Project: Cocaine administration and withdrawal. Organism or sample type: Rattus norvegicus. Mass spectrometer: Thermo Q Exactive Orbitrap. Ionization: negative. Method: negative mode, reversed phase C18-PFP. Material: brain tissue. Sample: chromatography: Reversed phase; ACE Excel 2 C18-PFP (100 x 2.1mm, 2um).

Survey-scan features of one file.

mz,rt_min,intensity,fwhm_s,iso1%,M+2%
348.5,5.13,7.0e3,3,-,-
679.3,5.13,3.2e4,3,-,-
329.3,5.13,2.5e4,2,-,-
337.4,5.13,1.8e4,2,-,-
288.1,5.13,1.6e4,2,-,-
900.6,5.13,1.6e4,5,-,-
233.2,5.13,1.5e4,2,-,-
498.4,5.13,1.4e4,7,-,-
859.7,5.13,7.9e3,2,-,-
362.2,5.13,7.4e3,5,-,-
419.3,5.13,6.6e3,3,-,-
613.4,5.13,6.6e3,2,-,-
558.6,5.13,6.0e3,3,-,-
290.2,5.14,3.5e4,1,-,-
784.9,5.14,1.5e4,3,-,-
701.1,5.14,1.5e4,2,31,-
740.9,5.14,1.4e4,2,53,-
872.5,5.14,1.3e4,5,-,-
493.0,5.14,1.2e4,5,-,-
952.3,5.14,1.1e4,3,59,-
762.3,5.14,1.1e4,3,-,-
354.3,5.14,1.0e4,2,-,-
997.4,5.14,9.5e3,2,-,-
400.4,5.14,8.9e3,5,-,-
975.4,5.14,8.0e3,2,-,-
722.3,5.14,6.1e3,8,-,-
820.5,5.14,5.8e3,8,-,-
448.4,5.15,2.4e4,2,-,-
740.4,5.15,2.1e4,2,52,-
235.2,5.15,1.5e4,5,-,-
430.2,5.15,1.2e4,6,-,-
449.4,5.15,1.2e4,3,-,-
678.5,5.15,1.1e4,6,-,-
421.2,5.15,9.0e3,4,-,-
717.3,5.15,8.3e3,3,48,-
539.4,5.15,7.8e3,3,-,-
714.9,5.15,7.2e3,2,-,-
319.3,5.15,3.0e4,7,-,-
956.0,5.15,1.6e4,2,-,-
496.4,5.15,8.6e3,3,-,-
236.4,5.15,7.2e3,4,-,-
471.1,5.16,2.2e4,4,-,-
475.1,5.16,1.8e4,2,-,-
920.5,5.16,1.5e4,2,-,-
808.8,5.16,1.0e4,7,-,-
580.4,5.16,7.9e3,2,-,-
777.0,5.16,7.8e3,3,-,-
923.8,5.16,7.4e3,3,-,-
904.4,5.16,7.3e3,4,-,-
431.2,5.16,7.2e3,5,-,-
790.6,5.16,7.0e3,2,58,-
841.4,5.16,6.7e3,4,-,-
480.3,5.16,6.2e3,5,-,-
447.5,5.17,2.2e4,4,-,-
203.1,5.17,2.0e4,2,-,-
512.6,5.17,1.9e4,2,-,-
284.5,5.17,1.7e4,4,-,-
459.3,5.17,1.7e4,2,-,-
513.5,5.17,1.4e4,2,-,-
749.2,5.17,1.2e4,2,-,-
497.4,5.17,1.1e4,4,-,-
183.1,5.17,9.9e3,4,-,-
742.4,5.17,9.8e3,3,74,-
931.5,5.17,9.8e3,2,-,-
676.2,5.17,9.1e3,2,-,-
426.5,5.17,8.5e3,2,-,-
324.2,5.17,7.9e3,4,-,-
488.3,5.17,7.6e3,4,-,-
527.2,5.17,7.5e3,3,-,-
491.4,5.17,7.4e3,5,-,-
344.3,5.17,7.4e3,3,-,-
825.3,5.17,7.2e3,2,-,-
617.5,5.17,5.8e3,4,-,-
993.0,5.17,3.7e4,2,-,-
913.8,5.17,2.8e4,3,-,-
381.3,5.17,1.9e4,3,-,-
229.2,5.17,1.4e4,3,-,-
486.2,5.17,1.1e4,2,-,-
320.3,5.17,1.1e4,6,-,-
980.7,5.17,1.1e4,4,-,-
692.4,5.17,9.6e3,5,-,-
407.3,5.17,8.9e3,3,-,-
590.3,5.17,8.8e3,4,-,-
686.3,5.17,8.5e3,6,-,-
815.3,5.17,8.4e3,2,-,-
942.4,5.17,8.0e3,3,-,-
123.0,5.17,6.8e3,4,-,-
954.8,5.17,6.7e3,5,-,-
263.2,5.18,2.3e4,2,-,-
705.2,5.18,2.2e4,2,39,-
385.2,5.18,2.1e4,2,39,-
766.3,5.18,1.9e4,3,-,-
727.2,5.18,1.5e4,3,52,-
264.6,5.18,1.5e4,3,-,-
788.3,5.18,9.7e3,4,-,-
404.3,5.18,9.3e3,4,-,-
917.4,5.18,9.0e3,4,-,-
918.2,5.18,8.6e3,6,55,-
540.8,5.18,6.7e3,4,-,-
699.5,5.18,6.5e3,5,-,-
940.0,5.18,6.2e3,4,-,-
765.3,5.18,5.8e3,4,-,-
789.6,5.18,5.8e3,4,-,-
871.5,5.19,1.8e4,4,-,-
751.5,5.19,1.8e4,2,35,-
811.1,5.19,1.7e4,4,-,-
318.6,5.19,1.6e4,3,-,-
956.8,5.19,1.1e4,5,-,-
266.4,5.19,1.0e4,3,-,-
489.3,5.19,9.9e3,4,30,-
384.3,5.19,9.6e3,2,-,-
887.1,5.19,3.6e4,7,-,-
975.5,5.19,9.7e3,2,-,-
353.3,5.19,8.3e3,4,-,-
809.8,5.19,8.0e3,9,-,-
671.4,5.19,7.5e3,2,-,-
417.4,5.20,1.6e4,3,-,-
832.5,5.20,1.4e4,6,-,-
964.2,5.20,1.0e4,3,57,-
883.4,5.20,8.6e3,5,-,-
418.3,5.20,8.2e3,2,-,-
433.3,5.20,7.3e3,5,-,-
456.2,5.20,7.2e3,2,-,-
339.4,5.21,3.0e4,4,36,-
277.3,5.21,2.9e4,3,-,-
387.0,5.21,1.9e4,2,-,-
932.0,5.21,1.8e4,4,63,-
894.5,5.21,1.3e4,3,-,-
979.9,5.21,1.2e4,4,-,-
453.4,5.21,1.0e4,3,-,-
541.4,5.21,9.8e3,4,-,-
388.2,5.21,9.6e3,3,-,-
931.1,5.21,8.3e3,3,-,-
198.3,5.21,8.3e3,2,-,-
728.6,5.21,6.0e3,3,-,-
461.3,5.22,1.7e4,4,-,-
462.3,5.22,1.2e4,3,-,-
837.3,5.22,8.4e3,7,-,-
677.3,5.22,6.9e3,7,-,-
566.3,5.22,6.8e3,2,-,-
983.2,5.22,6.7e3,5,-,-
852.4,5.22,6.3e3,6,-,-
784.0,5.22,6.2e3,4,-,-
357.1,5.22,3.7e4,2,39,-
403.2,5.22,2.4e4,3,-,-
356.5,5.22,2.2e4,4,-,-
371.1,5.22,1.9e4,3,-,-
997.1,5.22,1.8e4,3,-,-
337.3,5.22,1.4e4,3,-,-
309.2,5.22,1.0e4,6,-,-
981.3,5.22,9.7e3,3,95,-
759.6,5.22,9.6e3,4,-,-
707.2,5.22,8.1e3,6,-,-
613.6,5.22,6.1e3,2,-,-
514.3,5.22,5.9e3,2,-,-
381.0,5.23,3.5e4,2,-,-
307.3,5.23,2.6e4,2,-,-
450.6,5.23,2.4e4,2,45,-
287.2,5.23,1.8e4,3,-,-
824.8,5.23,1.8e4,5,-,-
910.4,5.23,1.7e4,3,-,-
382.1,5.23,1.6e4,3,-,-
343.3,5.23,1.3e4,6,-,-
173.1,5.23,1.2e4,3,-,-
605.4,5.23,1.1e4,4,-,-
829.8,5.23,1.0e4,3,-,-
840.7,5.23,7.3e3,2,-,-
700.8,5.23,6.9e3,4,-,-
628.4,5.23,6.7e3,3,-,-
908.1,5.23,6.1e3,4,-,-
816.5,5.23,5.8e3,3,-,-
475.8,5.24,2.9e4,4,-,-
685.4,5.24,2.9e4,1,-,-
516.2,5.24,1.7e4,2,-,-
400.4,5.24,1.4e4,2,-,-
413.3,5.24,1.1e4,3,-,-
904.9,5.24,1.1e4,3,-,-
479.5,5.24,1.1e4,2,-,-
314.5,5.24,9.7e3,3,-,-
823.6,5.24,9.3e3,6,-,-
695.1,5.24,7.3e3,4,-,-
548.1,5.24,7.0e3,3,-,-
432.2,5.24,5.7e3,6,-,-
833.8,5.24,3.0e4,5,-,-
442.4,5.24,2.9e4,2,-,-
238.4,5.24,2.7e4,2,-,-
475.2,5.24,2.6e4,3,-,-
435.3,5.24,2.3e4,2,-,-
463.8,5.24,2.2e4,3,-,-
911.8,5.24,2.0e4,3,-,-
391.2,5.24,2.0e4,2,-,-
831.7,5.24,1.9e4,2,-,-
243.2,5.24,1.7e4,2,-,-
464.9,5.24,1.7e4,3,-,-
205.2,5.24,1.6e4,3,-,-
184.1,5.24,1.6e4,5,-,-
113.0,5.24,1.4e4,3,-,-
493.2,5.24,1.3e4,3,-,-
455.4,5.24,1.2e4,1,-,-
217.2,5.24,1.2e4,2,-,-
